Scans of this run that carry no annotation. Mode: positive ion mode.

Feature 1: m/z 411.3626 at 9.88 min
++++ (>70%): 411.360
++ (10-30%): 177.091, 273.030, 274.171
+ (<10%): 106.036, 109.102, 125.135, 130.069, 135.119, 148.085, 163.145, 182.094, 185.132, 202.109, 205.196, 216.944, 220.936, 257.933, 259.910, 274.043, 282.944, 395.198

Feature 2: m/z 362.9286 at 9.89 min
++++ (>70%): 163.074
+++ (30-70%): 105.032, 164.077
++ (10-30%): 106.035
+ (<10%): 139.917, 158.964, 165.081, 226.947, 243.092, 321.111

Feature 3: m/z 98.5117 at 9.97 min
++++ (>70%): 89.012, 90.007

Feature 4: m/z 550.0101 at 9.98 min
++++ (>70%): 526.990, 538.499
+++ (30-70%): 527.493, 539.000
++ (10-30%): 115.958, 133.968, 508.971, 517.993, 525.992, 527.989, 529.496, 537.505, 539.497
+ (<10%): 155.986, 177.090, 184.949, 238.952, 341.939, 405.376, 509.199, 531.486, 536.998

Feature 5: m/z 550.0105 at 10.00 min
++++ (>70%): 526.992, 538.498
+++ (30-70%): 527.493
++ (10-30%): 113.962, 115.958, 508.975, 517.984, 527.984, 528.486, 529.486, 536.997, 537.498, 538.998, 539.500, 540.000
+ (<10%): 457.803, 477.906, 481.965, 526.503, 528.981, 535.985, 540.492

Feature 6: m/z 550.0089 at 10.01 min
++++ (>70%): 526.991, 538.503
++ (10-30%): 115.960, 337.106, 508.980, 517.990, 525.999, 526.499, 527.496, 527.992, 528.493, 531.010, 538.011, 539.001, 539.506, 540.006
+ (<10%): 133.970, 338.109, 452.937, 518.054, 536.999, 540.502

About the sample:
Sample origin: Homo sapiens
Acquired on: maXis
Sample: material: skin swab
Title: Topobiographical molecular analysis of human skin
